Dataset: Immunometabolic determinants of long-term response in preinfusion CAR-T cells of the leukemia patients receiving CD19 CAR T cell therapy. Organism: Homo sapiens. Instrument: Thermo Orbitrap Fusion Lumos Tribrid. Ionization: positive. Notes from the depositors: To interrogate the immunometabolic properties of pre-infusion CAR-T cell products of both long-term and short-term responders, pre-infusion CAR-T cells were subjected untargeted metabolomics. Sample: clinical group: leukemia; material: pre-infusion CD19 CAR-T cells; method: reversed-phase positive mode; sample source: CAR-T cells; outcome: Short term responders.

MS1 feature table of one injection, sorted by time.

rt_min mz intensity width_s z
9.14 149.045 2.0e5 6 -
9.15 811.669 9.7e5 30 -
9.15 149.023 7.3e5 5 -
9.15 223.064 7.1e5 3 -
9.15 801.684 5.8e5 30 -
9.15 123.080 4.4e5 20 -
9.15 744.554 3.9e5 23 -
9.15 805.556 3.6e5 8 -
9.15 748.616 3.1e5 20 -
9.15 323.277 2.9e5 25 -
9.15 773.588 2.0e5 20 -
9.15 726.534 1.8e5 11 -
9.15 837.617 1.7e5 26 -
9.15 745.594 1.7e5 14 -
9.16 178.286 5.6e5 5 -
9.17 212.143 2.1e5 3 -
9.18 124.052 6.7e5 3 -
9.18 341.287 4.9e5 24 -
9.18 357.282 2.4e5 30 -
9.18 298.274 1.6e5 3 -
9.19 139.988 1.1e6 12 -
9.19 214.217 2.1e5 8 -
9.20 355.284 1.3e6 4 -
9.20 395.277 9.2e5 3 -
9.20 817.707 4.9e5 33 -
9.20 368.425 4.0e5 3 -
9.20 751.547 2.6e5 16 -
9.20 373.295 2.5e5 2 -
9.20 788.667 1.9e5 11 1
9.20 202.089 1.9e5 9 -
9.21 837.681 2.7e5 31 -
9.22 123.080 4.0e5 5 -
9.24 140.082 1.4e6 5 -
9.24 126.103 1.2e6 5 -
9.24 113.071 9.3e5 5 -
9.24 128.118 8.8e5 3 -
9.24 110.071 8.3e5 6 -
9.24 112.087 7.9e5 5 -
9.24 163.098 6.4e5 8 -
9.24 155.129 5.0e5 3 -
9.24 179.093 4.3e5 6 -
9.24 167.129 3.5e5 3 -
9.24 140.118 3.3e5 4 -
9.24 125.107 1.6e5 9 -
9.24 758.505 1.5e5 6 -
9.25 165.077 1.7e5 9 -
9.27 416.353 5.6e5 7 1
9.27 546.489 4.9e5 4 -
9.27 496.340 4.3e5 11 1
9.27 373.295 3.3e5 3 -
9.27 786.654 2.4e5 37 -
9.27 832.763 2.1e5 11 -
9.27 795.609 2.1e5 23 1
9.27 405.320 2.0e5 5 -
9.28 724.528 1.4e6 26 1
9.28 704.523 1.3e6 14 1
9.28 736.577 1.2e6 16 -
9.28 178.283 1.2e6 3 -
9.28 766.575 9.7e5 25 -
9.28 759.638 9.7e5 44 -
9.28 785.654 9.2e5 35 1
9.28 775.604 7.7e5 23 1
9.28 111.020 7.5e5 5 -
9.28 750.544 7.0e5 10 -
9.28 830.568 6.5e5 44 -
9.28 184.073 5.7e5 37 -
9.28 799.669 5.7e5 27 1
9.28 812.672 5.5e5 23 -
9.28 390.322 5.4e5 3 -
9.28 718.536 5.0e5 4 1
9.28 772.584 4.6e5 14 -
9.28 836.612 4.5e5 31 -
9.28 768.553 4.3e5 16 -
9.28 800.616 4.2e5 13 1
9.28 792.589 4.1e5 23 -
9.28 701.560 4.1e5 19 -
9.28 878.699 4.0e5 13 -
9.28 791.626 3.7e5 7 -
9.28 802.727 3.4e5 19 -
9.28 731.607 3.2e5 8 -
9.28 679.511 3.2e5 23 -
9.28 798.638 3.1e5 2 -
9.28 748.528 2.8e5 7 -
9.28 337.274 2.4e5 9 -
9.28 121.063 2.3e5 6 -
9.28 858.770 2.2e5 13 -
9.28 764.523 2.2e5 5 -
9.28 859.603 1.9e5 13 -
9.28 245.249 1.8e5 23 -
9.28 792.553 1.7e5 6 -
9.28 771.572 1.6e5 17 -
9.28 745.558 1.6e5 23 -
9.30 270.261 1.9e5 21 -
9.32 244.246 1.1e6 17 -
9.32 178.285 8.4e5 4 -
9.32 123.055 6.0e5 74 -
9.32 270.242 2.9e5 20 -
9.33 123.080 6.3e5 5 -
9.33 269.230 2.0e5 10 -
9.33 880.477 1.5e5 39 -
9.34 730.539 1.3e6 13 1
9.34 130.159 1.1e6 16 1
9.34 811.602 1.0e6 34 1
9.34 542.427 1.0e6 2 1
9.34 746.570 9.7e5 16 1
9.34 586.453 9.7e5 2 1
9.34 768.589 9.4e5 24 1
9.34 718.575 8.5e5 14 1
9.34 678.507 7.8e5 30 -
9.34 787.669 7.4e5 34 -
9.34 796.584 6.1e5 12 1
9.34 675.544 6.0e5 26 -
9.34 772.622 5.9e5 18 1
9.34 767.578 5.9e5 11 -
9.34 794.605 5.3e5 16 -
9.34 721.594 5.0e5 13 -
9.34 705.584 5.0e5 33 -
9.34 353.287 5.0e5 16 -
9.34 365.287 4.9e5 23 1
9.34 339.345 4.6e5 2 -
9.34 722.506 4.6e5 2 -
9.34 325.292 4.4e5 2 -
9.34 663.454 4.2e5 3 -
9.34 383.298 4.2e5 21 1
9.34 754.538 4.0e5 33 -
9.34 744.591 3.8e5 8 -
9.34 706.537 3.8e5 37 1
9.34 347.276 3.5e5 2 -
9.34 856.583 3.4e5 17 1
9.34 766.535 3.1e5 6 1
9.34 720.554 3.0e5 5 -
9.34 858.599 2.9e5 11 -
9.34 752.558 2.6e5 10 1
9.34 802.687 2.5e5 14 -
9.34 737.580 2.5e5 3 -
9.34 678.475 2.5e5 7 -
9.34 451.324 2.4e5 2 -
9.34 793.593 2.4e5 8 -
9.34 692.559 2.4e5 19 -
9.34 770.567 2.4e5 27 -
9.34 794.567 2.2e5 11 -
9.34 324.290 2.1e5 6 -
9.34 790.574 2.0e5 13 -
9.34 769.556 2.0e5 27 -
9.34 335.277 2.0e5 5 -
9.34 749.588 1.9e5 11 -
9.34 578.523 1.8e5 6 -
9.34 851.252 1.6e5 6 -
9.34 453.303 1.6e5 5 -
9.34 828.738 1.5e5 24 -
9.34 438.298 2.0e5 5 -
9.34 197.103 1.5e5 15 -
9.36 139.988 7.7e5 2 -
9.36 123.080 3.9e5 5 -
9.36 483.405 1.9e5 11 -
9.36 634.453 1.5e5 4 -
9.37 178.283 5.0e5 3 -
9.37 776.579 5.0e5 2 1
9.37 650.439 4.9e5 10 1
9.37 774.564 3.7e5 2 1
9.37 498.400 3.7e5 3 -
9.37 802.594 1.7e5 6 -
9.37 152.047 1.5e5 39 -
9.38 454.374 3.4e5 3 -
9.38 380.331 2.8e5 3 -
9.38 392.398 2.4e5 3 -
9.38 558.320 1.7e5 4 -
9.39 129.102 3.9e5 6 -
9.39 114.102 3.8e5 2 -
9.39 490.818 1.5e5 5 -
9.40 111.020 1.0e6 5 -
9.41 410.348 2.0e5 4 -
9.42 110.071 1.1e6 5 -
9.42 339.290 3.0e5 5 -
9.42 546.401 2.3e5 3 -
9.42 349.295 2.2e5 2 -
9.42 321.279 1.6e5 5 -
9.43 113.071 9.3e5 5 -
9.43 178.285 6.1e5 5 -
9.45 270.279 1.7e5 3 -
9.46 130.159 7.2e5 3 -
9.46 512.468 3.7e5 4 -
9.46 513.471 2.2e5 6 -
9.47 125.090 6.8e5 5 -
9.47 368.316 1.7e5 4 -
9.48 123.080 4.0e5 5 -
9.48 480.358 2.2e5 36 -
9.50 126.102 1.3e6 3 -
9.50 110.071 9.6e5 3 -
9.50 138.102 6.5e5 4 -
9.50 111.092 1.4e6 3 -
9.50 112.087 1.1e6 3 -
9.50 130.159 8.1e5 3 -
9.51 124.052 5.2e5 5 -
9.52 123.080 4.7e5 4 -
9.53 111.020 1.0e6 12 -
9.54 644.495 4.4e5 4 1
9.54 600.469 4.2e5 4 -
9.55 128.118 8.7e5 7 -
9.55 479.355 7.0e5 34 -
